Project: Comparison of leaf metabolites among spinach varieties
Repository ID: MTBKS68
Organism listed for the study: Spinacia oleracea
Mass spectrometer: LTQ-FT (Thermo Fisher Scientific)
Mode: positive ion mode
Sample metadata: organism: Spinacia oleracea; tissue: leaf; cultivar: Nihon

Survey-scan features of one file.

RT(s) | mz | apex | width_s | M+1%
1999 | 812.421 | 7.6e3 | 14 | -
1999 | 189.018 | 7.2e3 | 28 | -
2003 | 377.041 | 4.3e4 | 34 | -
2003 | 142.098 | 2.5e4 | 18 | -
2003 | 188.018 | 8.5e3 | 18 | -
2005 | 236.185 | 2.9e4 | 22 | -
2005 | 224.185 | 1.2e4 | 18 | -
2007 | 304.641 | 1.2e4 | 94 | -
2007 | 280.248 | 9.0e3 | 14 | -
2009 | 992.753 | 3.8e4 | 28 | -
2009 | 818.913 | 7.3e3 | 46 | -
2011 | 391.284 | 7.5e3 | 38 | -
2011 | 198.185 | 7.0e3 | 32 | -
2011 | 853.560 | 5.3e3 | 12 | -
2013 | 142.097 | 2.9e4 | 46 | -
2013 | 394.318 | 1.3e4 | 18 | -
2013 | 836.536 | 1.1e4 | 50 | -
2015 | 609.262 | 1.9e4 | 48 | 32
2015 | 188.019 | 1.2e4 | 12 | -
2017 | 376.042 | 1.7e4 | 50 | -
2017 | 249.206 | 1.3e4 | 26 | -
2017 | 382.029 | 1.2e4 | 30 | -
2017 | 1125.686 | 8.2e3 | 16 | -
2017 | 540.935 | 5.8e3 | 32 | -
2019 | 236.184 | 4.0e4 | 42 | -
2019 | 1103.700 | 8.6e3 | 10 | -
2021 | 992.552 | 1.4e4 | 44 | -
2021 | 1140.650 | 7.4e3 | 16 | -
2023 | 993.154 | 3.6e4 | 66 | -
2023 | 1132.735 | 8.9e3 | 88 | -
2023 | 613.211 | 5.7e3 | 20 | -
2025 | 376.029 | 2.2e4 | 383 | -
2025 | 280.248 | 1.3e4 | 22 | -
2025 | 818.412 | 1.2e4 | 76 | -
2027 | 681.121 | 8.4e3 | 10 | -
2029 | 266.232 | 3.9e4 | 38 | -
2029 | 993.355 | 3.1e4 | 82 | -
2029 | 381.035 | 1.7e4 | 42 | -
2029 | 812.417 | 1.0e4 | 32 | -
2031 | 236.184 | 3.8e4 | 14 | -
2031 | 609.263 | 1.7e4 | 44 | -
2033 | 609.299 | 1.1e4 | 26 | -
2035 | 810.899 | 1.4e4 | 16 | -
2035 | 1495.693 | 1.3e4 | 94 | -
2037 | 198.185 | 1.0e4 | 16 | -
2037 | 540.620 | 7.4e3 | 118 | -
2039 | 377.041 | 3.9e4 | 10 | -
2039 | 541.615 | 9.1e3 | 24 | -
2039 | 391.284 | 8.4e3 | 42 | -
2041 | 541.280 | 2.8e4 | 14 | -
2043 | 781.436 | 1.9e4 | 8 | -
2043 | 235.183 | 5.5e3 | 26 | -
2047 | 266.232 | 3.4e4 | 10 | -
2049 | 810.398 | 2.3e4 | 101 | -
2049 | 810.378 | 2.2e4 | 1073 | -
2049 | 993.554 | 1.7e4 | 28 | -
2049 | 269.813 | 8.7e3 | 18 | -
2051 | 825.389 | 1.2e4 | 18 | -
2051 | 810.933 | 9.2e3 | 30 | -
2053 | 993.755 | 1.3e4 | 12 | -
2055 | 142.097 | 3.2e4 | 46 | -
2055 | 376.042 | 1.8e4 | 24 | -
2055 | 249.206 | 1.6e4 | 28 | -
2055 | 381.035 | 1.3e4 | 16 | -
2055 | 836.536 | 1.1e4 | 46 | -
2055 | 786.568 | 5.1e3 | 45 | -
2057 | 810.879 | 1.8e4 | 341 | -
2057 | 143.118 | 1.1e4 | 54 | -
2057 | 266.234 | 5.9e3 | 18 | -
2059 | 378.026 | 1.9e4 | 472 | -
2059 | 570.324 | 9.3e3 | 44 | -
2059 | 188.019 | 9.2e3 | 38 | -
2063 | 553.595 | 1.4e4 | 12 | -
2063 | 811.902 | 5.7e3 | 30 | -
2063 | 304.645 | 5.7e3 | 26 | -
2065 | 304.641 | 1.0e4 | 91 | -
2067 | 379.038 | 3.0e4 | 12 | -
2067 | 609.261 | 1.9e4 | 48 | -
2067 | 224.185 | 1.6e4 | 38 | -
2067 | 249.206 | 1.5e4 | 18 | -
2067 | 540.601 | 7.2e3 | 26 | -
2069 | 236.184 | 3.8e4 | 71 | -
2069 | 415.198 | 8.8e3 | 16 | -
2069 | 540.600 | 7.8e3 | 44 | -
2071 | 539.622 | 1.2e4 | 65 | -
2071 | 1103.700 | 1.2e4 | 14 | -
2073 | 405.209 | 6.6e3 | 30 | -
2073 | 189.018 | 4.8e3 | 8 | -
2075 | 142.097 | 3.1e4 | 22 | -
2075 | 1004.321 | 2.3e4 | 40 | -
2077 | 1277.419 | 1.6e4 | 26 | -
2077 | 540.935 | 9.9e3 | 12 | -
2077 | 236.180 | 6.3e3 | 20 | -
2079 | 681.144 | 1.4e4 | 8 | -
2079 | 1139.649 | 9.6e3 | 47 | -
2081 | 266.232 | 2.5e4 | 12 | -
2081 | 1277.167 | 1.6e4 | 14 | -
2081 | 394.317 | 1.1e4 | 16 | -
2083 | 143.118 | 1.1e4 | 26 | -
2083 | 304.637 | 5.3e3 | 20 | -
2085 | 1238.018 | 2.0e4 | 14 | -
2085 | 1276.918 | 1.8e4 | 24 | -
2085 | 1004.823 | 1.3e4 | 38 | -
2085 | 1238.686 | 1.2e4 | 8 | -
2085 | 1238.353 | 1.1e4 | 10 | -
2085 | 610.268 | 5.8e3 | 20 | -
2085 | 304.645 | 4.3e3 | 16 | -
2087 | 376.042 | 1.7e4 | 12 | -
2087 | 1276.666 | 1.3e4 | 24 | -
2091 | 280.248 | 1.2e4 | 10 | -
2091 | 391.284 | 8.3e3 | 34 | -
2091 | 609.299 | 5.6e3 | 26 | -
2093 | 188.019 | 1.0e4 | 41 | -
2095 | 1004.572 | 2.0e4 | 32 | -
2095 | 224.185 | 1.1e4 | 40 | -
2097 | 810.899 | 1.7e4 | 77 | -
2097 | 818.413 | 8.9e3 | 14 | -
2100 | 394.310 | 1.2e4 | 10 | -
2102 | 617.419 | 2.7e4 | 12 | -
2104 | 609.262 | 2.0e4 | 78 | -
2104 | 304.636 | 6.4e3 | 10 | -
2105 | 266.232 | 3.3e4 | 28 | -
2105 | 143.118 | 9.0e3 | 20 | -
2107 | 1004.070 | 2.2e4 | 54 | -
2107 | 811.381 | 1.2e4 | 99 | -
2107 | 812.415 | 8.6e3 | 24 | -
2107 | 269.813 | 8.5e3 | 32 | -
2109 | 142.097 | 2.1e4 | 6 | -
2109 | 843.453 | 1.3e4 | 44 | -
2111 | 607.264 | 2.6e4 | 209 | -
2111 | 788.605 | 9.2e3 | 14 | -
2111 | 610.263 | 5.3e3 | 32 | -
2115 | 470.356 | 3.2e4 | 36 | -
2115 | 612.207 | 2.5e4 | 28 | -
2115 | 852.559 | 2.3e4 | 34 | -
2120 | 415.448 | 8.8e3 | 54 | -
2122 | 391.284 | 7.4e3 | 14 | -
2126 | 143.118 | 1.3e4 | 14 | -
2126 | 539.624 | 1.2e4 | 20 | -
2130 | 914.510 | 2.6e4 | 8 | -
2130 | 818.411 | 1.1e4 | 31 | -
2132 | 381.035 | 1.4e4 | 110 | -
2132 | 810.934 | 1.0e4 | 48 | -
2134 | 377.041 | 4.1e4 | 60 | 13
2138 | 1004.822 | 1.2e4 | 10 | -
2138 | 280.248 | 1.0e4 | 33 | -
2140 | 810.899 | 1.8e4 | 15 | -
2140 | 304.636 | 6.9e3 | 32 | -
2140 | 540.598 | 5.3e3 | 33 | -
2142 | 617.419 | 3.2e4 | 13 | 37
2142 | 198.185 | 7.9e3 | 19 | -
2144 | 812.419 | 1.1e4 | 15 | -
2146 | 1456.416 | 1.8e4 | 11 | -
2149 | 826.421 | 1.9e4 | 18 | -
2149 | 1101.802 | 1.8e4 | 18 | 71
2149 | 1101.548 | 1.7e4 | 11 | 110
2149 | 1495.699 | 1.7e4 | 72 | -
2149 | 380.023 | 7.0e3 | 107 | -
2151 | 809.394 | 4.0e4 | 16 | -
2151 | 1091.813 | 3.4e4 | 16 | -
2151 | 249.206 | 2.1e4 | 32 | -
2151 | 1456.752 | 1.5e4 | 9 | -
2153 | 823.374 | 3.0e4 | 17 | 40
2153 | 1456.081 | 2.4e4 | 16 | -
2153 | 840.400 | 1.7e4 | 28 | -
2153 | 726.358 | 1.1e4 | 18 | -
2155 | 609.263 | 1.9e4 | 58 | -
2155 | 280.248 | 1.4e4 | 13 | -
2155 | 608.268 | 1.3e4 | 17 | -
2155 | 236.179 | 6.3e3 | 56 | -
2157 | 142.097 | 2.6e4 | 34 | -
2157 | 376.029 | 2.0e4 | 60 | -
2159 | 659.363 | 4.1e4 | 8 | -
2159 | 1133.739 | 8.0e3 | 72 | -
2159 | 861.550 | 7.2e3 | 10 | -
2164 | 142.097 | 2.7e4 | 32 | -
2164 | 376.042 | 2.0e4 | 28 | -
2164 | 810.899 | 1.9e4 | 35 | -
2166 | 469.353 | 4.0e4 | 18 | -
2166 | 142.097 | 2.5e4 | 8 | -
2166 | 1132.736 | 1.3e4 | 37 | -
2168 | 280.248 | 2.1e4 | 12 | -
2168 | 304.637 | 5.2e3 | 16 | -
2173 | 387.179 | 2.7e4 | 6 | -
2173 | 294.264 | 9.7e3 | 18 | -
2173 | 188.019 | 9.5e3 | 59 | -
2173 | 540.599 | 6.5e3 | 26 | -
2175 | 418.222 | 2.8e4 | 6 | -
2175 | 382.029 | 1.3e4 | 14 | -
2175 | 266.228 | 1.2e4 | 16 | -
2175 | 609.299 | 9.4e3 | 26 | -
2175 | 540.622 | 7.5e3 | 18 | -
2177 | 142.097 | 3.3e4 | 18 | -
2177 | 235.183 | 1.5e4 | 16 | -
2177 | 391.284 | 9.0e3 | 25 | -
2179 | 762.210 | 3.7e4 | 12 | 34
2179 | 280.248 | 3.7e4 | 18 | -
2179 | 995.453 | 3.2e4 | 12 | 82
2179 | 381.035 | 1.5e4 | 35 | -
2179 | 811.436 | 7.3e3 | 15 | -
